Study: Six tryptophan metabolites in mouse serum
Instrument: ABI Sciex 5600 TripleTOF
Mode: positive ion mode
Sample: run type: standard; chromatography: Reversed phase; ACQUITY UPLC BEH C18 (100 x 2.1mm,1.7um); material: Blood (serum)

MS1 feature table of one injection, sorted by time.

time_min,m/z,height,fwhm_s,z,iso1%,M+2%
16.20,506.362,1.3e3,45,-,-,-
16.20,416.280,1.3e3,36,-,-,-
16.20,386.170,1.3e3,71,-,-,-
16.20,894.609,9.4e2,21,-,-,-
16.20,869.023,9.2e2,17,-,-,-
16.20,430.373,8.1e2,14,-,-,-
16.24,708.542,1.2e3,17,-,-,-
16.28,765.567,1.1e3,10,-,-,-
16.28,842.520,9.8e2,10,-,-,-
16.32,884.525,1.3e3,38,-,-,-
16.32,718.566,1.3e3,36,-,-,-
16.32,580.359,1.3e3,67,-,-,-
16.36,897.529,1.3e3,29,-,-,-
16.36,745.574,1.2e3,19,-,-,-
16.39,853.548,1.4e3,26,-,-,-
16.39,798.597,1.4e3,17,-,-,-
16.39,902.527,1.4e3,14,-,-,-
16.39,931.568,1.4e3,19,-,-,-
16.39,182.962,1.2e3,67,-,-,-
16.39,779.528,1.1e3,17,-,-,-
16.39,388.164,1.0e3,24,-,-,-
16.39,397.382,9.3e2,38,-,-,-
16.43,887.521,1.4e3,33,-,-,-
16.43,591.392,1.1e3,33,-,-,-
16.43,832.513,9.2e2,21,-,-,-
16.43,922.549,7.6e2,19,-,-,-
16.47,805.618,1.3e3,17,-,-,-
16.47,820.529,1.1e3,24,-,-,-
16.47,881.496,1.1e3,48,-,-,-
16.47,825.057,9.3e2,26,-,-,-
16.51,124.086,1.3e3,249,-,-,-
16.51,85.941,8.4e2,24,-,-,-
16.55,837.033,1.4e3,21,-,-,-
16.55,776.588,1.3e3,21,-,-,-
16.55,583.348,1.1e3,19,-,-,-
16.59,690.468,1.0e3,14,-,-,-
16.63,911.500,1.3e3,38,-,-,-
16.63,776.555,1.2e3,12,-,-,-
16.71,424.755,1.3e3,21,-,-,-
16.71,363.186,1.2e3,17,-,-,-
16.71,410.759,1.1e3,10,-,-,-
16.75,496.340,9.2e2,24,-,-,-
16.79,476.311,9.5e2,10,-,-,-
16.83,746.493,1.4e3,17,-,-,-
16.83,839.533,1.2e3,14,-,-,-
16.83,480.281,1.0e3,17,-,-,-
16.83,900.465,6.9e2,21,-,-,-
16.83,331.211,5.9e2,14,-,-,-
16.91,718.578,7.9e2,19,-,-,-
16.95,410.762,1.1e3,14,-,-,-
16.95,866.515,6.3e2,26,-,-,-
16.99,708.541,5.6e2,17,-,-,-
17.03,797.584,1.4e3,19,-,-,-
17.03,837.552,1.3e3,29,-,-,-
17.03,798.029,1.2e3,12,-,-,-
17.03,852.612,1.1e3,19,-,-,-
17.03,400.759,8.6e2,24,-,-,-
17.03,84.995,6.1e2,19,-,-,-
17.07,799.033,1.2e3,14,-,-,-
17.07,908.484,1.0e3,24,-,-,-
17.07,829.072,6.2e2,19,-,-,-
17.07,861.992,5.6e2,14,-,-,-
17.11,783.645,1.1e3,24,-,-,-
17.15,338.171,1.2e3,38,-,-,-
17.15,832.526,1.1e3,21,-,-,-
17.19,377.327,1.2e3,14,-,-,-
17.19,531.384,1.2e3,17,-,-,-
17.19,502.329,7.0e2,17,-,-,-
17.23,764.566,1.2e3,14,-,-,-
17.23,821.541,1.1e3,19,-,-,-
17.27,812.600,1.4e3,24,-,-,-
17.27,783.058,1.4e3,17,-,-,-
17.27,822.528,1.1e3,14,-,-,-
17.31,853.602,1.3e3,14,-,-,-
17.31,796.563,1.3e3,10,-,-,-
17.31,395.357,1.0e3,17,-,-,-
17.31,825.042,8.1e2,12,-,-,-
17.35,418.744,1.4e3,21,-,-,-
17.35,816.512,1.3e3,10,-,-,-
17.38,421.259,1.1e3,48,-,-,-
17.42,813.042,1.3e3,64,-,-,-
17.42,904.539,1.2e3,31,-,-,-
17.42,406.251,1.1e3,50,-,-,-
17.42,108.080,9.5e2,17,-,-,-
17.50,836.540,1.3e3,17,-,-,-
17.50,387.279,8.6e2,24,-,-,-
17.50,69.994,5.2e2,21,-,-,-
17.54,735.558,1.3e3,14,-,-,-
17.54,821.529,1.0e3,17,-,-,-
17.58,390.274,1.3e3,21,-,-,-
17.62,228.194,9.8e2,14,-,-,-
17.66,182.962,1.2e3,33,-,-,-
17.66,99.967,6.9e2,17,-,-,-
17.66,145.953,4.4e2,17,-,-,-
17.70,678.474,1.0e3,19,-,-,-
17.74,758.136,1.4e3,26,-,-,-
17.78,480.337,1.0e3,17,-,-,-
17.82,806.029,1.4e3,17,-,-,-
17.82,898.579,8.8e2,21,-,-,-
17.82,84.994,8.1e2,21,-,-,-
17.86,755.546,1.4e3,26,-,-,-
17.86,100.956,9.5e2,33,-,-,-
17.86,840.503,8.5e2,19,-,-,-
17.90,828.512,8.4e2,21,-,-,-
17.90,820.516,8.4e2,19,-,-,-
17.90,115.962,3.5e2,26,-,-,-
17.94,340.168,1.2e3,12,-,-,-
17.94,186.223,9.0e2,21,-,-,-
17.98,90.507,1.3e3,14,-,-,-
17.98,126.961,1.2e3,38,-,-,-
17.98,348.203,8.2e2,17,-,-,-
18.02,810.653,1.4e3,14,-,-,-
18.02,774.023,8.1e2,17,-,-,-
18.06,815.564,1.4e3,19,-,-,-
18.06,690.468,1.3e3,12,-,-,-
18.06,353.250,8.2e2,26,-,-,-
18.10,718.582,1.4e3,19,-,-,-
18.10,899.487,1.1e3,12,-,-,-
18.14,228.197,6.6e2,31,-,-,-
18.18,184.985,1.3e3,17,-,-,-
18.22,69.993,5.5e2,21,-,-,-
18.22,97.999,4.3e2,26,-,-,-
18.26,822.023,1.3e3,10,-,-,-
18.30,126.965,1.3e3,17,-,-,-
18.30,389.261,1.2e3,21,-,-,-
18.30,882.576,1.1e3,19,-,-,-
18.30,385.163,1.1e3,12,-,-,-
18.30,385.322,7.2e2,21,-,-,-
18.37,331.209,1.2e3,17,-,-,-
18.37,387.275,1.1e3,14,-,-,-
18.37,309.129,7.7e2,26,-,-,-
18.37,99.969,5.1e2,21,-,-,-
18.41,228.195,1.0e3,19,-,-,-
18.41,98.960,1.0e3,29,-,-,-
18.41,476.309,6.4e2,38,-,-,-
18.41,387.555,5.7e2,69,-,-,-
18.41,136.108,4.3e2,19,-,-,-
18.45,162.076,5.6e2,29,-,-,-
18.49,838.519,1.3e3,12,-,-,-
18.49,420.742,1.2e3,19,-,-,-
18.49,841.575,1.1e3,12,-,-,-
18.49,411.767,9.6e2,10,-,-,-
18.53,797.581,1.2e3,12,-,-,-
18.53,126.962,9.5e2,33,-,-,-
18.53,353.300,8.2e2,14,-,-,-
18.57,383.959,6.4e2,24,-,-,-
18.69,313.902,5.2e2,21,-,-,-
18.77,782.631,1.1e3,21,-,-,-
18.81,403.784,9.5e2,21,-,-,-
18.81,78.999,4.5e2,24,-,-,-
18.85,497.415,1.2e3,14,-,-,-
18.85,502.329,1.1e3,40,-,-,-
18.89,776.574,1.3e3,31,-,-,-
18.93,815.564,1.3e3,14,-,-,-
18.93,213.110,1.2e3,50,-,-,-
18.93,594.379,7.1e2,19,-,-,-
18.97,418.746,1.4e3,17,-,-,-
18.97,250.181,8.7e2,24,-,-,-
19.05,353.160,7.5e2,31,-,-,-
19.09,60.044,9.3e2,14,-,-,-
19.09,97.999,5.4e2,26,-,-,-
19.13,802.043,1.2e3,14,-,-,-
19.13,418.751,1.2e3,21,-,-,-
19.13,424.270,1.0e3,29,-,-,-
19.13,315.178,9.2e2,21,-,-,-
19.13,56.012,3.1e2,26,-,-,-
19.17,371.356,1.4e3,29,-,-,-
19.17,864.518,8.6e2,19,-,-,-
19.17,138.975,7.1e2,21,-,-,-
19.17,255.121,2.9e2,21,-,-,-
19.21,285.131,5.0e2,26,-,-,-
19.21,313.904,3.9e2,21,-,-,-
19.25,261.132,6.6e2,10,-,-,-
19.29,967.395,9.4e2,7,-,-,-
19.29,415.251,7.2e2,26,-,-,-
19.29,373.221,4.7e2,48,-,-,-
19.29,334.160,4.2e2,14,-,-,-
19.29,149.987,3.5e2,14,-,-,-
19.32,943.392,1.3e3,14,-,-,-
19.32,335.126,4.8e2,26,-,-,-
19.32,567.262,4.4e2,12,-,-,-
19.32,329.191,3.2e2,33,-,-,-
19.36,576.508,5.1e2,7,-,-,-
19.36,243.121,3.3e2,40,-,-,-
19.36,527.305,2.9e2,10,-,-,-
19.36,210.936,2.0e2,10,-,-,-
19.36,487.710,2.0e2,14,-,-,-
19.40,197.078,2.8e2,19,-,-,-
19.40,197.916,1.5e2,19,-,-,-
19.44,367.336,1.1e3,12,1,33,-
19.48,313.813,2.5e2,19,-,-,-
19.48,290.860,1.4e2,10,-,-,-
19.52,239.889,7.7e2,19,-,-,-
19.52,172.977,6.3e2,31,-,-,-
19.52,274.857,5.8e2,19,-,-,-
19.52,348.783,5.7e2,21,-,-,-
19.52,212.882,5.0e2,19,-,-,-
19.52,282.911,3.9e2,17,-,-,-
19.52,125.963,3.1e2,19,-,-,-
19.52,314.825,3.0e2,12,-,-,-
